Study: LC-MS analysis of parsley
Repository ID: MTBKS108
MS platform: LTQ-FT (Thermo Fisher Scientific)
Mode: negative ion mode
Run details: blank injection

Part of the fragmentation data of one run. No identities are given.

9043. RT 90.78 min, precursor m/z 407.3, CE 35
[389.3, 1000]
[343.4, 84]
[329.4, 15]
[311.1, 11]
[361.3, 11]

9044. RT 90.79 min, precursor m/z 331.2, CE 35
[313.2, 1000]
[285.1, 576]
[268.1, 344]
[251.3, 247]
[253.2, 70]
[167.4, 66]
[269.3, 63]
[261.2, 56]
[302.0, 55]
[312.6, 53]
[259.2, 37]
[235.2, 36]
[299.1, 31]
[153.0, 30]
[295.5, 30]
[315.4, 26]
[288.2, 25]
[296.1, 23]
[302.8, 23]
[188.8, 17]
[311.6, 17]
[225.5, 16]
[239.2, 15]
[249.2, 15]
[233.0, 13]
[291.0, 11]
[301.2, 11]
[271.1, 11]
[297.3, 10]

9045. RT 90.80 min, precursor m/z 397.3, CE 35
[343.3, 1000]
[379.0, 798]
[353.4, 499]
[379.9, 331]
[325.4, 283]
[377.8, 200]
[308.8, 150]
[359.0, 129]
[329.6, 102]
[354.4, 79]
[356.5, 78]
[293.4, 67]
[150.9, 51]
[297.1, 51]
[318.2, 49]
[369.7, 48]
[267.8, 47]
[227.4, 43]
[381.6, 43]
[253.0, 39]
[397.3, 39]
[228.0, 35]
[350.8, 34]
[361.1, 32]
[312.5, 32]
[370.3, 31]
[313.1, 30]
[115.9, 29]
[319.2, 26]
[125.0, 25]
[311.4, 25]
[276.8, 23]
[251.5, 23]
[269.1, 22]
[376.8, 22]
[299.2, 20]

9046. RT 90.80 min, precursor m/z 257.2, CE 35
[239.1, 1000]
[211.3, 348]
[213.1, 303]
[240.0, 254]
[195.5, 144]
[162.9, 115]
[221.2, 99]
[96.9, 80]
[215.1, 75]
[173.1, 68]
[219.9, 53]
[75.0, 51]
[222.0, 48]
[130.0, 36]
[177.0, 31]
[237.3, 30]
[241.2, 25]
[213.9, 14]
[94.8, 12]

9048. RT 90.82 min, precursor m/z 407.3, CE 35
[389.4, 1000]
[343.4, 103]
[329.3, 32]
[311.0, 15]
[361.1, 14]

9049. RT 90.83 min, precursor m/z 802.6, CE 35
[742.5, 1000]
[755.8, 47]
[466.5, 46]
[756.5, 41]
[786.2, 34]
[785.2, 29]
[777.9, 28]
[736.9, 24]
[802.2, 23]
[794.5, 18]
[279.1, 17]
[766.5, 16]

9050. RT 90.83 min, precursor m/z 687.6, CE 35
[641.6, 1000]
[669.6, 131]
[687.9, 124]
[559.6, 47]
[672.4, 46]
[481.4, 40]
[572.1, 33]
[429.2, 27]
[644.4, 25]
[430.9, 24]
[597.5, 22]
[655.1, 20]
[563.1, 20]
[600.9, 19]
[439.3, 15]
[652.6, 15]
[459.3, 14]
[603.4, 14]
[642.3, 14]
[619.0, 13]
[633.6, 11]
[605.9, 11]
[643.5, 11]
[449.3, 11]

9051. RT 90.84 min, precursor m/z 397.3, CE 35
[379.0, 1000]
[343.4, 634]
[379.8, 428]
[325.3, 371]
[353.0, 273]
[397.2, 149]
[251.1, 141]
[333.3, 99]
[337.1, 98]
[331.3, 90]
[329.6, 85]
[287.2, 81]
[391.0, 71]
[316.3, 70]
[351.4, 60]
[355.4, 58]
[313.6, 57]
[223.0, 52]
[190.9, 51]
[307.3, 50]
[327.3, 44]
[377.3, 43]
[335.6, 41]
[315.2, 41]
[116.1, 38]
[255.5, 31]
[297.4, 30]
[354.3, 30]
[339.2, 27]
[322.6, 24]
[319.3, 23]
[145.0, 22]
[273.2, 19]
[264.2, 19]
[299.5, 18]
[359.3, 14]

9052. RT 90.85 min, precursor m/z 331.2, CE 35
[313.2, 1000]
[285.1, 264]
[268.2, 176]
[251.4, 150]
[253.3, 85]
[275.2, 64]
[313.9, 48]
[277.5, 46]
[303.2, 35]
[273.2, 28]
[311.1, 27]
[217.0, 19]
[269.2, 17]
[297.3, 17]
[254.2, 16]
[137.0, 15]
[289.2, 14]
[161.1, 14]
[287.1, 13]
[295.2, 12]
[263.3, 11]

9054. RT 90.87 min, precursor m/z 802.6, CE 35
[742.5, 1000]
[794.3, 69]
[521.2, 39]
[472.2, 36]
[469.2, 34]
[773.7, 28]
[770.8, 24]
[782.7, 23]
[785.7, 22]
[758.4, 19]
[279.4, 15]
[756.4, 13]
[759.7, 13]
[519.3, 10]

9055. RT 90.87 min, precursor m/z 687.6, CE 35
[641.8, 1000]
[295.2, 106]
[623.0, 85]
[671.1, 81]
[643.8, 66]
[687.5, 48]
[626.5, 40]
[483.5, 38]
[581.4, 37]
[299.4, 35]
[622.0, 33]
[510.8, 33]
[631.0, 33]
[577.0, 31]
[536.2, 28]
[615.5, 24]
[432.8, 23]
[669.9, 20]
[378.1, 19]
[560.4, 18]
[431.5, 14]
[462.5, 14]
[651.1, 12]
[237.6, 11]

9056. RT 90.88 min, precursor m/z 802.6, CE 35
[743.6, 1000]
[742.6, 135]
[757.8, 52]
[764.0, 51]
[785.3, 33]
[759.1, 28]
[802.8, 27]
[280.4, 25]
[655.1, 20]
[768.7, 18]
[472.5, 18]
[759.7, 16]
[255.1, 13]
[397.3, 13]
[543.4, 13]
[412.4, 13]
[715.7, 13]
[767.9, 12]

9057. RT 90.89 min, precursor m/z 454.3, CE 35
[408.4, 1000]
[407.6, 290]
[435.9, 67]
[436.8, 23]
[410.3, 23]
[418.2, 14]
[409.1, 11]
[411.4, 11]

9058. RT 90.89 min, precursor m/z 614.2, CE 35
[595.4, 1000]
[569.2, 382]
[566.8, 356]
[568.3, 350]
[387.3, 346]
[596.2, 235]
[570.7, 222]
[596.9, 177]
[314.0, 156]
[471.4, 143]
[299.4, 138]
[533.5, 137]
[567.6, 130]
[297.2, 127]
[551.7, 100]
[584.1, 97]
[552.4, 81]
[341.5, 78]
[546.4, 75]
[559.6, 68]
[539.2, 66]
[599.1, 62]
[335.3, 62]
[512.4, 54]
[578.0, 52]
[482.0, 51]
[317.4, 46]
[468.2, 46]
[227.2, 42]
[324.0, 41]
[605.9, 41]
[499.7, 39]
[580.2, 38]
[452.2, 35]
[531.4, 33]

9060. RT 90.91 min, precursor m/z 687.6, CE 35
[641.7, 1000]
[669.1, 60]
[669.8, 47]
[514.9, 46]
[559.4, 45]
[574.3, 45]
[613.9, 34]
[672.3, 31]
[603.1, 29]
[651.3, 28]
[620.0, 27]
[623.2, 25]
[312.3, 24]
[605.3, 17]
[461.0, 17]
[329.0, 17]
[687.3, 14]
[642.3, 12]
[624.3, 12]
[581.9, 12]
[671.6, 11]
[568.6, 11]
[467.7, 11]
[452.0, 10]

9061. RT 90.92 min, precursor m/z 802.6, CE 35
[743.6, 1000]
[742.7, 234]
[785.2, 157]
[757.3, 157]
[775.3, 68]
[795.0, 57]
[457.6, 56]
[481.7, 40]
[733.7, 37]
[473.4, 35]
[729.5, 29]
[662.4, 23]
[739.7, 22]
[467.3, 16]
[386.9, 14]
[583.0, 11]
[747.5, 11]

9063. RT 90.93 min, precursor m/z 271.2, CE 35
[225.1, 1000]
[253.2, 713]
[235.2, 73]
[185.3, 66]
[255.2, 42]
[229.2, 40]
[171.2, 33]
[226.8, 33]
[250.9, 32]
[183.9, 30]
[199.2, 26]
[155.1, 26]
[209.2, 25]
[256.0, 24]
[242.1, 22]
[226.1, 20]
[169.3, 19]
[243.2, 19]
[129.9, 19]
[93.0, 16]
[197.0, 12]
[165.1, 11]
[241.3, 10]

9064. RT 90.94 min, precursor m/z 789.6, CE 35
[790.0, 1000]
[743.0, 705]
[673.7, 572]
[743.9, 533]
[458.4, 494]
[459.4, 438]
[387.6, 381]
[751.4, 335]
[775.6, 309]
[772.7, 295]
[466.6, 263]
[728.9, 262]
[437.4, 253]
[624.1, 244]
[746.6, 205]
[413.3, 157]
[725.3, 144]
[748.7, 84]
[753.6, 66]
[597.3, 62]
[657.5, 53]
[747.3, 36]

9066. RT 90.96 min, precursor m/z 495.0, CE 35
[431.1, 1000]
[456.3, 15]
[476.6, 13]
[448.9, 12]
[494.8, 10]
[477.4, 10]

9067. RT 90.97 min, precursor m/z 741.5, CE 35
[505.4, 1000]
[483.5, 165]
[631.1, 78]
[277.3, 53]
[697.0, 47]
[387.4, 45]
[413.4, 39]
[723.4, 33]
[585.5, 33]
[666.9, 29]
[657.7, 23]
[405.4, 22]
[637.0, 18]
[559.3, 16]
[253.3, 16]
[674.1, 13]
[717.9, 13]
[700.7, 10]
[676.6, 10]
[470.0, 10]

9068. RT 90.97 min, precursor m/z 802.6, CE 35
[743.6, 1000]
[742.6, 551]
[757.5, 245]
[785.3, 142]
[754.8, 105]
[760.0, 88]
[786.2, 81]
[683.4, 66]
[747.7, 54]
[490.1, 47]
[761.9, 41]
[454.3, 35]
[541.5, 24]
[715.6, 22]
[740.8, 22]
[479.6, 20]
[662.1, 20]
[701.6, 15]
[737.8, 15]
[744.8, 14]
[480.8, 13]
[527.5, 12]
[664.1, 12]

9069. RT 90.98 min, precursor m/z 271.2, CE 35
[253.2, 1000]
[225.1, 875]
[226.9, 313]
[255.0, 84]
[235.2, 67]
[251.4, 66]
[244.1, 55]
[241.2, 42]
[207.3, 31]
[93.0, 24]
[191.2, 23]
[129.1, 23]
[171.0, 20]
[227.8, 20]
[213.2, 19]
[199.5, 19]
[196.8, 19]
[155.4, 14]
[210.9, 12]
[194.5, 11]

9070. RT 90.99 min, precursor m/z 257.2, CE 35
[239.0, 1000]
[211.3, 736]
[213.3, 457]
[240.2, 328]
[241.1, 288]
[221.0, 205]
[194.9, 130]
[242.1, 117]
[197.2, 98]
[141.0, 81]
[129.0, 76]
[243.0, 71]
[203.3, 70]
[190.0, 61]
[177.1, 60]
[215.1, 40]
[86.9, 36]
[185.4, 32]
[172.9, 14]

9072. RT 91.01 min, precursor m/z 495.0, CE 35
[431.1, 1000]
[458.2, 26]
[456.4, 25]
[476.3, 22]
[477.5, 13]
[479.5, 12]
[451.4, 11]
[494.8, 11]
[486.2, 10]

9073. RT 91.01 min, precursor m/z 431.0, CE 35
[281.0, 1000]
[168.9, 997]
[412.8, 520]
[413.5, 268]
[386.7, 262]
[342.3, 252]
[340.4, 206]
[385.0, 148]
[431.2, 130]
[384.1, 100]
[394.5, 99]
[225.3, 94]
[257.3, 89]
[231.1, 82]
[218.9, 82]
[339.3, 76]
[368.8, 73]
[414.4, 70]
[268.1, 69]
[144.9, 68]
[185.0, 64]
[202.1, 57]
[415.5, 56]
[327.2, 50]
[411.6, 49]
[402.3, 45]
[341.5, 42]
[391.0, 41]
[356.7, 35]
[337.4, 35]
[128.9, 29]
[350.4, 28]
[366.5, 27]
[226.3, 22]
[331.1, 17]
[377.2, 17]

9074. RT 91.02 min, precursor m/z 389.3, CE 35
[371.3, 1000]
[372.3, 171]
[373.4, 132]
[343.3, 35]
[345.2, 18]
[374.5, 12]

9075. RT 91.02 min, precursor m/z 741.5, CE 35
[505.5, 1000]
[277.3, 111]
[722.9, 102]
[722.1, 73]
[483.4, 61]
[696.7, 57]
[631.3, 57]
[281.1, 43]
[723.6, 43]
[487.5, 38]
[486.9, 33]
[669.9, 25]
[705.4, 22]
[679.0, 21]
[697.5, 21]
[413.4, 19]
[325.5, 17]
[656.6, 16]
[741.6, 15]
[695.2, 13]
[688.0, 12]
[695.9, 11]
[675.9, 10]

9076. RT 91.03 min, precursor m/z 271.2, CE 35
[225.2, 1000]
[253.1, 611]
[227.2, 172]
[149.1, 53]
[235.2, 50]
[238.3, 50]
[211.4, 39]
[239.2, 30]
[199.2, 28]
[209.1, 26]
[167.0, 24]
[128.9, 22]
[177.1, 22]
[157.2, 20]
[243.1, 20]
[226.3, 19]
[271.4, 19]
[244.5, 16]
[251.1, 16]
[112.8, 16]
[191.1, 15]
[237.4, 15]
[228.0, 12]
[205.1, 10]

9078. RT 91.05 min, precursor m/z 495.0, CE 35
[431.1, 1000]
[477.3, 28]
[476.5, 18]
[456.2, 16]
[457.4, 12]
[458.4, 11]
[448.6, 11]

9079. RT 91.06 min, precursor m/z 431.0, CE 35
[169.0, 1000]
[281.1, 801]
[413.2, 468]
[412.5, 233]
[231.0, 231]
[339.3, 158]
[340.6, 128]
[414.2, 118]
[257.3, 101]
[385.1, 100]
[387.6, 93]
[384.2, 64]
[369.4, 63]
[341.4, 50]
[410.5, 50]
[415.0, 47]
[282.9, 45]
[226.9, 41]
[345.1, 39]
[392.5, 37]
[159.6, 37]
[338.3, 35]
[181.0, 35]
[358.1, 34]
[367.2, 31]
[225.5, 29]
[395.5, 29]
[162.0, 27]
[343.4, 27]
[287.2, 26]
[386.4, 25]
[282.1, 25]
[322.5, 24]
[327.4, 24]
[394.5, 22]
[431.0, 20]

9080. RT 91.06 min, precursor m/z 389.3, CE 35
[371.4, 1000]
[373.3, 127]
[372.4, 125]
[343.2, 45]
[345.2, 20]
[374.3, 11]

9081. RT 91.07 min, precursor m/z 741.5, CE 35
[505.4, 1000]
[722.9, 163]
[483.5, 119]
[277.3, 78]
[631.2, 71]
[733.7, 45]
[682.6, 43]
[469.4, 31]
[621.2, 26]
[473.3, 24]
[405.8, 22]
[658.3, 21]
[702.2, 19]
[723.6, 19]
[413.2, 18]
[713.7, 14]
[481.6, 14]
[701.3, 12]
[705.6, 11]

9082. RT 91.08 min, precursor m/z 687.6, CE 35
[642.7, 1000]
[581.1, 440]
[670.8, 134]
[641.9, 95]
[434.9, 91]
[647.0, 81]
[416.2, 59]
[669.9, 58]
[671.5, 55]
[652.7, 46]
[539.5, 40]
[622.3, 31]
[359.7, 31]
[449.3, 28]
[649.0, 28]
[663.0, 28]
[628.8, 22]
[536.2, 22]
[565.5, 22]
[225.2, 18]
[681.7, 17]
[627.3, 16]
[624.4, 15]
[644.4, 14]
[343.0, 12]

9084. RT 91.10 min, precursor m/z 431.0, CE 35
[169.0, 1000]
[281.2, 778]
[413.2, 457]
[342.3, 218]
[387.3, 161]
[412.5, 156]
[395.3, 118]
[146.9, 107]
[343.5, 83]
[359.2, 77]
[411.2, 76]
[317.1, 76]
[339.4, 72]
[340.1, 67]
[230.9, 66]
[399.4, 64]
[319.4, 55]
[415.5, 54]
[221.2, 52]
[286.0, 47]
[323.3, 42]
[324.5, 41]
[256.9, 41]
[305.0, 40]
[301.8, 40]
[367.7, 40]
[386.3, 39]
[328.3, 35]
[244.2, 32]
[344.6, 31]
[388.9, 30]
[416.4, 27]
[392.6, 26]
[264.3, 26]
[334.2, 25]
[312.3, 25]

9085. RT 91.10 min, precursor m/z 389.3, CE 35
[371.3, 1000]
[372.4, 154]
[373.4, 105]
[343.2, 50]
[374.2, 20]

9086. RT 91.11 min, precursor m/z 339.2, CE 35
[321.3, 1000]
[323.4, 307]
[183.0, 261]
[271.3, 201]
[295.3, 195]
[322.7, 128]
[285.2, 60]
[197.1, 51]
[273.2, 42]
[268.5, 42]
[255.3, 31]
[293.2, 31]
[184.2, 30]
[170.2, 26]
[319.4, 23]
[243.2, 20]
[252.7, 18]
[225.0, 17]
[230.9, 17]
[283.1, 15]
[141.2, 15]
[226.1, 14]
[211.0, 14]
[277.4, 14]
[245.0, 12]
[253.3, 12]
[251.5, 11]
[281.3, 11]
[298.8, 11]
[297.2, 10]

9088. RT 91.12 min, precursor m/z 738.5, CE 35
[279.3, 1000]
[720.2, 142]
[705.5, 108]
[715.8, 107]
[606.4, 92]
[458.6, 73]
[660.2, 69]
[713.4, 68]
[719.1, 51]
[698.2, 41]
[721.0, 29]
[319.1, 25]
[691.8, 23]
[709.9, 22]
[480.4, 21]
[653.0, 20]
[641.1, 19]
[654.1, 18]
[690.8, 17]
[487.4, 13]
[476.5, 11]

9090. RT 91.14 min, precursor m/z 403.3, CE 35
[385.3, 1000]
[339.3, 507]
[387.5, 465]
[357.1, 409]
[369.4, 169]
[289.1, 139]
[367.2, 122]
[384.4, 107]
[149.0, 107]
[331.3, 96]
[359.1, 92]
[374.8, 64]
[153.1, 63]
[295.2, 62]
[239.3, 51]
[231.1, 49]
[382.8, 49]
[135.1, 45]
[227.3, 44]
[356.1, 29]
[211.1, 28]
[309.3, 26]
[360.4, 25]
[290.1, 24]
[197.0, 23]
[382.0, 22]
[151.1, 21]
[329.3, 20]
[323.3, 19]
[335.4, 14]
[318.3, 13]

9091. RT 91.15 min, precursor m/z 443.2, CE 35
[387.5, 1000]
[353.4, 606]
[425.2, 539]
[231.0, 206]
[397.0, 177]
[371.0, 158]
[407.4, 117]
[339.0, 106]
[259.2, 89]
[389.4, 85]
[374.3, 85]
[193.1, 84]
[243.3, 84]
[293.0, 74]
[426.2, 72]
[399.1, 70]
[324.1, 65]
[393.0, 64]
[348.3, 60]
[194.9, 54]
[355.4, 49]
[295.3, 48]
[313.4, 45]
[379.9, 44]
[388.6, 42]
[381.5, 42]
[398.4, 40]
[406.5, 40]
[391.1, 39]
[287.2, 34]
[373.3, 32]
[415.8, 30]
[267.3, 30]
[178.9, 30]
[399.9, 29]
[255.0, 28]

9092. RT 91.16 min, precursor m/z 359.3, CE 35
[341.3, 1000]
[343.3, 31]
